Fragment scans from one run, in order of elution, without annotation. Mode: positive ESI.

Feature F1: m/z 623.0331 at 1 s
ProductMz  I
393.968  214
413.976  125
415.974  132
455.985  178
475.993  212
477.987  398
540.005  999
541.008  121
558.016  359
623.033  894

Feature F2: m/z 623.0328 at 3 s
ProductMz  I
393.969  253
413.978  143
415.971  139
455.986  195
475.993  241
477.989  383
540.006  999
541.012  117
558.016  322
623.034  979

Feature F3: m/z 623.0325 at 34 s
ProductMz  I
393.971  238
413.974  144
415.970  139
455.983  183
475.992  211
477.987  408
540.007  999
541.010  111
558.016  315
623.031  875

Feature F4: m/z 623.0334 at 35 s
ProductMz  I
331.953  147
393.970  259
413.977  149
415.972  150
455.986  216
475.994  248
477.988  378
540.006  999
558.016  349
623.034  867

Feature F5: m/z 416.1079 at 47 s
ProductMz  I
141.011  850
142.011  95
143.008  221
188.089  74
195.057  721
196.062  87
197.055  246
223.051  999
224.052  98
225.053  310

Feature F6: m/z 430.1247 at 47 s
ProductMz  I
141.008  496
143.004  161
179.025  98
188.074  72
195.060  306
197.049  73
223.053  999
224.056  156
225.047  212
239.043  175

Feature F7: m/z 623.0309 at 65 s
ProductMz  I
331.952  135
393.969  230
413.978  159
415.972  139
455.988  224
475.993  224
477.986  428
540.005  999
558.018  352
623.030  897

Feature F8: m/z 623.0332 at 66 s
ProductMz  I
393.971  259
413.977  154
415.972  139
455.988  231
475.992  263
477.990  390
540.006  999
541.011  150
558.019  352
623.032  901

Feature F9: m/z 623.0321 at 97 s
ProductMz  I
331.953  119
393.970  230
413.977  142
415.972  137
455.988  187
475.993  238
477.990  364
540.006  999
558.017  320
623.032  865

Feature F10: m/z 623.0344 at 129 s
ProductMz  I
393.969  207
413.978  176
415.972  164
455.986  205
475.995  238
477.988  374
540.005  999
541.009  133
558.018  336
623.032  830

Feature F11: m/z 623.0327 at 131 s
ProductMz  I
393.971  244
413.976  129
415.973  158
455.986  189
475.994  270
477.990  387
540.005  999
541.011  153
558.014  370
623.033  944

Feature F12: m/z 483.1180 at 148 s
ProductMz  I
178.032  31
278.115  42
307.086  999
308.089  272
309.001  36
309.081  343
310.081  66
337.064  32
337.117  42
483.113  211

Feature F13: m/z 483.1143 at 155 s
ProductMz  I
179.087  27
299.063  38
307.083  999
308.081  189
309.028  32
309.082  388
310.073  70
336.170  27
355.117  42
483.115  174

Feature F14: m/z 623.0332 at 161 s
ProductMz  I
331.953  129
393.970  247
413.976  151
415.973  144
455.987  236
475.994  293
477.990  414
540.005  999
558.019  353
623.032  920

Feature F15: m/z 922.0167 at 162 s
ProductMz  I
301.074  215
302.054  35
302.090  24
303.057  29
322.922  14
622.035  19
677.994  25
789.950  28
790.993  17
922.017  999

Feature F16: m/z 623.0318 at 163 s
ProductMz  I
331.954  142
393.970  261
413.975  190
415.974  145
455.988  260
475.994  294
477.989  456
540.005  999
558.019  338
623.031  939

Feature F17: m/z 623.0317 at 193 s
ProductMz  I
393.970  239
413.976  154
415.973  163
455.988  204
475.993  279
477.989  419
540.005  999
541.009  151
558.020  354
623.033  761

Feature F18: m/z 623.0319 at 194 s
ProductMz  I
331.953  142
393.974  281
413.981  186
415.972  163
455.987  184
475.994  280
477.990  412
540.007  999
558.017  347
623.032  859

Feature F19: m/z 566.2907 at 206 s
ProductMz  I
126.054  711
138.055  951
139.061  124
144.066  401
168.065  477
169.101  97
186.076  398
204.085  999
223.156  98
269.191  173

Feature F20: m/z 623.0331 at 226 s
ProductMz  I
331.953  137
393.968  241
413.978  177
415.974  176
455.986  229
475.991  231
477.990  404
540.005  999
558.014  337
623.032  927

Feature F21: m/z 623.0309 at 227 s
ProductMz  I
393.971  218
413.977  171
415.969  153
455.989  217
475.994  247
477.987  389
540.006  999
541.011  135
558.017  338
623.031  916

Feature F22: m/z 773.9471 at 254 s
ProductMz  I
337.250  159
338.255  44
462.265  999
463.269  296
464.266  92
480.275  419
481.280  130
498.286  277
499.290  82
516.297  98

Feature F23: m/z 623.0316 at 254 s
ProductMz  I
331.952  115
393.970  238
413.976  166
415.972  145
455.989  196
475.993  250
477.989  386
540.004  999
558.017  340
623.032  927

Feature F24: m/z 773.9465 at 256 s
ProductMz  I
337.252  163
338.254  40
462.266  999
463.270  308
464.267  82
480.276  438
481.280  131
498.286  275
499.291  84
516.297  108

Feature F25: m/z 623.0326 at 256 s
ProductMz  I
393.970  214
413.976  138
415.971  143
455.986  192
475.993  233
477.988  365
540.006  999
541.006  124
558.016  319
623.031  937

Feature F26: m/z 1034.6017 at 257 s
ProductMz  I
337.252  132
462.266  999
463.269  330
464.269  100
480.276  473
481.279  153
482.280  47
498.287  310
499.290  102
516.297  115

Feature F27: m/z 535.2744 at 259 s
ProductMz  I
148.005  705
337.252  490
395.253  359
413.266  409
462.268  999
463.271  417
480.277  316
484.246  671
502.256  759
520.273  410

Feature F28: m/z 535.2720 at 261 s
ProductMz  I
148.003  455
337.254  184
395.253  134
413.263  136
462.267  409
463.269  140
480.277  406
484.246  228
502.260  999
520.266  338

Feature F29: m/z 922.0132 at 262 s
ProductMz  I
311.037  20
480.277  49
520.271  17
538.292  25
555.217  18
560.247  28
677.989  31
789.950  25
790.004  22
922.017  999

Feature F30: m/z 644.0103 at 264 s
ProductMz  I
462.266  68
534.199  69
542.244  61
554.133  76
554.248  999
555.244  210
556.250  114
572.255  115
573.245  70
644.012  112

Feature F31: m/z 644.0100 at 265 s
ProductMz  I
253.190  63
536.217  72
554.147  142
554.247  999
555.217  141
555.254  224
556.219  81
556.241  81
572.225  147
644.017  71

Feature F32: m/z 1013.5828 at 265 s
ProductMz  I
337.251  201
462.264  999
463.268  297
464.271  191
480.277  908
481.273  244
482.275  86
498.232  90
498.283  243
520.270  153

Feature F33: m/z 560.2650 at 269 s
ProductMz  I
216.975  44
219.049  44
309.259  52
337.235  63
355.261  45
502.272  51
522.224  73
541.240  65
558.228  46
560.266  999

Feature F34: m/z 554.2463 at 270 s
ProductMz  I
104.105  220
124.997  61
184.032  85
184.073  999
185.082  45
258.116  53
535.196  47
536.240  142
537.245  69
554.247  661

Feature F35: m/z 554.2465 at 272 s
ProductMz  I
104.108  134
125.003  44
184.039  80
184.074  999
185.077  74
186.080  42
536.227  119
538.253  43
552.338  48
554.243  499

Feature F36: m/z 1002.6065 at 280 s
ProductMz  I
339.268  29
464.281  999
465.285  326
466.283  102
467.284  21
482.291  135
483.295  45
500.302  28

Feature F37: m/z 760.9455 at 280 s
ProductMz  I
184.072  147
464.281  999
465.285  291
466.280  98
482.291  150
486.262  198
504.273  251
505.280  102
522.285  559
523.287  160

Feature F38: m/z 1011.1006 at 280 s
ProductMz  I
464.283  999
465.283  302
466.286  102
482.292  462
483.293  91
500.304  163
504.277  125
522.286  947
523.289  300
524.286  110

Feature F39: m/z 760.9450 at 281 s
ProductMz  I
184.073  179
464.281  999
465.284  327
466.285  115
482.291  127
486.263  328
504.274  301
505.276  78
522.285  574
523.286  157

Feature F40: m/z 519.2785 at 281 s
ProductMz  I
148.003  609
201.163  136
208.065  116
339.267  169
464.282  692
465.287  246
486.264  999
502.231  354
503.233  108
504.277  226

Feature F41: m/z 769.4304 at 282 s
ProductMz  I
339.273  63
464.283  999
465.283  287
466.283  71
482.291  77
486.259  132
502.227  67
504.268  160
522.285  414
523.284  115

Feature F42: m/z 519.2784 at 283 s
ProductMz  I
148.003  566
201.165  123
208.063  95
464.282  573
465.281  156
486.264  999
487.270  80
502.225  217
503.232  78
504.269  250

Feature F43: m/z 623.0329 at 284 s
ProductMz  I
393.968  308
413.974  135
415.975  160
455.986  212
475.995  261
477.990  406
540.006  999
541.006  140
558.017  351
623.030  895

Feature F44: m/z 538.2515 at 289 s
ProductMz  I
148.003  38
184.072  446
185.076  45
459.277  53
459.309  85
460.317  31
502.227  85
520.241  234
521.248  64
538.250  999

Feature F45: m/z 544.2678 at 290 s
ProductMz  I
221.142  15
242.008  34
508.258  21
519.213  15
526.260  62
527.263  21
538.257  41
542.157  15
542.265  32
544.269  999

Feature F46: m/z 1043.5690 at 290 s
ProductMz  I
464.281  145
504.295  74
505.261  80
522.285  236
544.163  103
544.270  999
545.191  85
545.281  282
546.258  156
1043.565  123

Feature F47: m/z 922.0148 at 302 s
ProductMz  I
367.256  105
368.264  65
414.295  57
415.304  66
472.314  96
473.306  45
489.322  33
577.230  42
577.277  62
922.017  999

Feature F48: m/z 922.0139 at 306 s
ProductMz  I
295.223  38
414.292  48
472.202  52
472.301  999
473.303  296
474.298  27
494.276  27
544.288  35
790.002  26
922.010  846

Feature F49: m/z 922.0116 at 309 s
ProductMz  I
125.059  25
281.146  24
421.234  38
544.193  29
544.265  62
545.237  35
677.995  38
789.965  39
826.148  34
922.014  999

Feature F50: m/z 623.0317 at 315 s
ProductMz  I
331.950  104
393.969  250
413.972  151
415.973  138
455.989  229
475.993  249
477.988  351
540.007  999
558.017  323
623.030  825

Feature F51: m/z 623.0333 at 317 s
ProductMz  I
351.960  122
393.970  262
413.978  152
415.971  172
455.989  220
475.993  230
477.989  387
540.007  999
558.016  341
623.032  813

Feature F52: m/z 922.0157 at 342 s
ProductMz  I
146.967  49
184.064  40
264.272  37
301.152  41
366.148  37
381.169  38
381.256  327
382.261  47
475.315  40
922.021  999

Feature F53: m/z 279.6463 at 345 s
ProductMz  I
104.108  284
130.998  94
149.016  136
167.024  171
184.073  999
190.965  83
216.975  203
228.975  207
240.100  184
258.040  77

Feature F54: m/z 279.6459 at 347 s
ProductMz  I
104.105  464
124.999  128
149.010  304
167.023  140
184.074  999
185.076  137
190.964  226
216.970  160
228.976  327
240.100  183

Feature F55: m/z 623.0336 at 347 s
ProductMz  I
393.973  263
413.973  147
415.976  163
455.986  203
475.992  223
477.988  359
540.009  999
541.002  128
558.016  322
623.031  925

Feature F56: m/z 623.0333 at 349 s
ProductMz  I
393.974  260
413.979  146
415.970  153
455.987  249
475.996  240
477.989  375
540.006  951
541.003  151
558.017  301
623.031  999

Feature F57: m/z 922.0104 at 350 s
ProductMz  I
139.089  38
184.074  63
194.027  35
421.240  59
460.808  35
483.246  40
542.329  40
563.975  36
789.983  44
922.010  999

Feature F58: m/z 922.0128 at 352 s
ProductMz  I
104.108  106
184.074  127
235.083  48
301.146  43
395.273  49
422.234  58
518.331  100
519.318  88
789.999  66
922.013  999

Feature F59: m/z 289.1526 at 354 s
ProductMz  I
104.106  436
112.993  99
124.999  108
149.012  217
163.018  136
167.019  97
184.073  999
190.965  216
216.979  306
228.974  199

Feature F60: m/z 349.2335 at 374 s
ProductMz  I
95.051  35
102.075  36
201.127  43
209.095  41
209.117  120
230.138  50
253.054  35
262.866  34
308.250  47
349.232  999

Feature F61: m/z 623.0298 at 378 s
ProductMz  I
393.969  222
413.974  142
415.970  173
455.988  159
475.993  210
477.990  360
540.005  999
541.005  160
558.021  270
623.031  726

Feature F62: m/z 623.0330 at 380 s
ProductMz  I
349.230  239
393.974  218
413.979  156
415.967  137
455.986  184
475.994  250
477.989  376
540.009  999
558.017  314
623.031  778

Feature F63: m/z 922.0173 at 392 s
ProductMz  I
134.998  54
146.984  57
184.071  96
301.134  194
421.208  51
599.516  64
782.564  65
783.548  65
789.995  60
922.015  999

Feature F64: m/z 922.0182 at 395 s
ProductMz  I
184.074  197
301.134  181
461.202  59
599.516  58
600.508  55
723.482  79
782.577  98
784.535  96
789.977  89
922.009  999

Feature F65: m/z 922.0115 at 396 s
ProductMz  I
146.980  88
164.997  116
184.072  82
301.128  246
421.230  68
483.243  60
782.566  112
783.574  67
784.577  68
922.015  999

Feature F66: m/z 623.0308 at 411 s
ProductMz  I
393.968  230
413.980  179
415.975  130
455.988  190
475.993  235
477.991  371
540.006  999
541.003  123
558.017  393
623.033  817

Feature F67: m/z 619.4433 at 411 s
ProductMz  I
333.234  110
351.957  111
393.968  246
413.972  115
415.966  148
455.982  236
475.990  217
477.994  395
540.006  999
558.015  340

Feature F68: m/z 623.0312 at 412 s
ProductMz  I
393.966  219
413.970  152
415.968  170
455.988  161
475.993  213
477.988  421
540.006  999
541.014  123
558.021  347
623.033  882

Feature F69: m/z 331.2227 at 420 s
ProductMz  I
329.227  56
331.221  999

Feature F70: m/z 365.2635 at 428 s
ProductMz  I
363.241  205
365.263  999

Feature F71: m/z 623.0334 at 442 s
ProductMz  I
331.941  103
393.971  213
413.977  125
415.967  178
455.986  213
475.992  182
477.985  340
540.005  999
558.015  385
623.030  945

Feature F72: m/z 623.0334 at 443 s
ProductMz  I
331.949  139
351.963  124
393.968  218
413.979  121
455.986  155
475.995  246
477.990  444
540.007  999
558.017  373
623.035  989

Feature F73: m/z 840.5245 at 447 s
ProductMz  I
146.980  688
184.074  999
577.517  165
578.517  155
599.497  480
600.458  153
723.500  505
724.494  192
782.557  744
783.561  360

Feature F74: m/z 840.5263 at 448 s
ProductMz  I
146.980  999
184.072  831
577.518  302
578.516  146
599.467  223
599.507  700
723.498  398
724.485  267
782.568  904
783.572  387

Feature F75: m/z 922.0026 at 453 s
ProductMz  I
146.979  273
184.072  174
247.094  109
577.518  122
599.511  270
723.484  232
724.494  133
782.559  403
783.561  214
922.016  999

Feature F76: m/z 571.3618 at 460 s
ProductMz  I
134.110  23
184.070  28
262.955  22
279.114  164
311.289  25
332.131  22
527.364  49
571.359  999

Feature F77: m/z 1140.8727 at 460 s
ProductMz  I
146.981  115
599.502  119
600.501  54
723.493  242
724.498  110
780.548  58
781.552  27
782.564  999
783.568  495
784.575  122

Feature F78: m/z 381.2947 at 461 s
ProductMz  I
119.041  51
119.085  52
149.012  133
184.075  64
193.126  58
341.247  54
359.244  83
360.241  70
381.295  999

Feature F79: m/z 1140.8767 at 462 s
ProductMz  I
146.982  115
577.519  31
599.503  102
600.504  42
723.492  245
724.504  102
780.549  55
782.566  999
783.571  461
784.568  124

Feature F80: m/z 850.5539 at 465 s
ProductMz  I
146.982  328
184.074  999
577.517  74
599.506  229
600.495  75
723.475  159
724.509  103
782.569  430
783.567  164
784.568  72

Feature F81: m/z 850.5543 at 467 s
ProductMz  I
146.979  573
164.991  87
184.073  999
185.077  108
599.500  285
600.505  111
723.490  282
724.495  131
782.567  584
783.581  233

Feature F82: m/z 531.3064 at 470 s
ProductMz  I
200.944  24
225.109  151
226.120  36
331.206  74
409.270  999
410.169  25
410.275  280
411.195  24
411.282  69
531.301  179

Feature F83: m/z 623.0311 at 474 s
ProductMz  I
393.969  303
413.969  173
415.977  174
455.989  209
475.999  298
477.986  398
540.005  999
541.002  139
558.016  440
623.032  857

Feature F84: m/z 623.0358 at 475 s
ProductMz  I
351.960  120
393.972  244
413.973  156
415.977  141
455.982  225
475.995  290
477.988  461
540.005  999
558.016  288
623.032  793

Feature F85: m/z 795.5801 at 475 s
ProductMz  I
146.980  332
184.071  999
625.511  113
723.449  86
723.496  113
724.492  138
749.505  146
782.565  265
783.583  159
784.580  87

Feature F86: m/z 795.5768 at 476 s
ProductMz  I
146.982  359
184.073  999
599.476  69
625.510  120
723.493  115
749.495  84
750.502  101
782.565  206
783.526  74
783.586  97

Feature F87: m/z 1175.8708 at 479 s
ProductMz  I
184.077  192
723.474  143
760.603  124
782.465  180
782.561  999
783.568  546
784.584  168
806.555  122
808.590  487
809.567  224

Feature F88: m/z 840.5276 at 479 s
ProductMz  I
146.981  803
164.990  118
184.072  999
226.955  122
421.226  148
577.521  283
599.497  460
723.483  236
782.566  837
783.565  257

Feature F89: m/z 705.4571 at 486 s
ProductMz  I
184.065  116
185.073  27
209.115  999
210.120  66
226.954  21
263.123  165
293.147  21
395.197  20

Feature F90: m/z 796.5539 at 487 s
ProductMz  I
146.981  433
184.074  999
599.489  95
603.538  73
613.481  242
625.518  108
723.492  111
737.474  75
749.512  79
782.565  77

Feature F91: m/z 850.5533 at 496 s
ProductMz  I
146.980  999
184.073  448
577.526  242
578.516  218
599.499  363
723.488  433
724.490  268
782.466  141
782.568  893
783.574  366

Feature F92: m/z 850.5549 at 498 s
ProductMz  I
146.980  999
184.075  251
577.521  160
578.523  196
599.498  451
600.513  184
723.490  536
724.482  250
782.568  949
783.573  520

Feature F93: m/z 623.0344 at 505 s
ProductMz  I
393.970  280
413.978  158
415.966  138
455.986  229
475.996  197
477.986  444
540.008  999
541.016  156
558.013  336
623.034  941

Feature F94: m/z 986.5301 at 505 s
ProductMz  I
146.982  209
184.074  130
599.498  170
723.493  232
780.534  120
782.572  999
783.553  245
783.589  301
808.590  181
809.623  126

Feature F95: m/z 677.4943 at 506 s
ProductMz  I
200.955  280
209.114  999
221.113  340
226.945  142
235.129  546
248.136  157
265.141  605
295.152  135
333.243  235
365.228  212

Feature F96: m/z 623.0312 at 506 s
ProductMz  I
331.955  121
393.966  290
415.971  163
455.988  181
457.989  103
475.997  205
477.985  340
540.006  981
558.016  359
623.033  999

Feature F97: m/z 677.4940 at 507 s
ProductMz  I
200.954  264
209.115  999
221.114  548
222.121  147
235.128  861
236.128  141
265.135  255
295.152  247
335.256  160
365.231  255

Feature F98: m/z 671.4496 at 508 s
ProductMz  I
200.950  98
209.112  226
226.947  74
235.122  113
261.145  164
264.141  74
361.181  142
473.287  139
573.372  105
671.450  999

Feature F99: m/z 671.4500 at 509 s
ProductMz  I
158.959  43
209.119  160
216.919  43
331.228  71
333.247  45
361.195  136
363.204  65
387.251  44
653.431  40
671.449  999

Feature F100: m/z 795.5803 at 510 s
ProductMz  I
146.981  394
184.072  999
185.080  89
599.484  86
625.520  122
723.491  155
749.514  224
750.504  109
782.567  265
783.558  144

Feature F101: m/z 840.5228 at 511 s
ProductMz  I
146.981  628
184.073  999
226.949  313
421.228  261
577.515  173
599.479  178
723.492  233
782.497  180
782.568  501
783.563  335

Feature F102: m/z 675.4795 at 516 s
ProductMz  I
200.955  314
209.116  999
210.115  134
221.115  275
235.129  451
263.161  142
264.134  552
295.148  324
333.236  205
363.214  130

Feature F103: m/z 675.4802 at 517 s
ProductMz  I
195.095  117
200.955  184
209.115  762
221.114  426
235.129  699
264.130  999
265.139  154
295.155  294
333.234  147
363.212  189

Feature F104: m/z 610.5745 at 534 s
ProductMz  I
135.006  147
176.063  52
200.951  340
226.944  48
270.972  46
283.261  999
284.240  49
284.268  190
421.224  86
610.574  84

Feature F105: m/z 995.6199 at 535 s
ProductMz  I
146.986  167
226.947  334
270.967  101
723.501  120
782.574  176
783.557  188
808.578  201
809.588  119
993.612  107
995.626  999

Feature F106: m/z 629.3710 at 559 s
ProductMz  I
158.967  172
200.951  131
216.925  114
217.927  48
218.922  93
226.954  215
275.119  64
357.153  49
626.488  54
629.369  999

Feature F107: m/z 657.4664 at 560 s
ProductMz  I
158.961  155
189.089  123
200.953  189
216.924  185
221.113  184
226.951  260
235.132  173
275.126  999
276.134  165
345.198  187

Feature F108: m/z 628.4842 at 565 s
ProductMz  I
135.004  93
158.963  186
216.917  164
218.925  337
221.920  67
226.951  388
421.236  109
560.379  173
560.498  999
561.506  444

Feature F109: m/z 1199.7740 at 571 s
ProductMz  I
897.506  9
1197.651  17
1197.757  53
1199.777  999

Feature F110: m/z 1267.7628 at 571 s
ProductMz  I
883.891  29
1199.774  999
1200.251  35
1200.786  701
1201.676  52
1201.787  227
1202.630  33
1202.700  31
1202.759  68
1203.745  35

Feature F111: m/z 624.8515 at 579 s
ProductMz  I
158.966  259
216.921  269
218.918  81
226.952  430
455.963  59
539.978  120
540.009  94
622.034  999
622.986  67
623.035  161

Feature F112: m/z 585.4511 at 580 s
ProductMz  I
135.002  115
158.966  96
200.950  110
216.925  138
226.954  178
244.977  142
331.223  156
421.222  78
529.385  63
585.454  999

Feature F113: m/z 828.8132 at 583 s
ProductMz  I
135.003  120
158.964  207
216.922  437
218.920  104
226.953  999
227.959  101
352.898  265
355.952  76
362.916  95
420.887  199

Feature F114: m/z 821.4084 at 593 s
ProductMz  I
153.138  27
157.083  34
216.921  22
685.254  25
685.436  999
686.438  413
687.436  104

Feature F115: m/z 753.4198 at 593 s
ProductMz  I
158.965  24
216.921  80
226.947  73
495.275  23
551.340  25
685.434  999
686.287  29
686.437  485
687.440  113
726.474  26

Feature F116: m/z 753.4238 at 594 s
ProductMz  I
216.926  113
218.902  39
226.924  47
226.953  171
551.329  39
685.291  39
685.434  999
686.349  112
686.440  396
687.423  101

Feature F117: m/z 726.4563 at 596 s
ProductMz  I
685.432  999
686.435  458
687.440  109

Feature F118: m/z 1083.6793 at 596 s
ProductMz  I
216.926  62
226.949  114
294.927  28
321.146  36
352.894  37
421.096  34
421.228  999
422.230  162
423.242  33

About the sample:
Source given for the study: animalia
Instrument: maXis
Preparation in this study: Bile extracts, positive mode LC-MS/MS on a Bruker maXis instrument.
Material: bile
Method: positive mode LC-MS/MS, maXis
Title: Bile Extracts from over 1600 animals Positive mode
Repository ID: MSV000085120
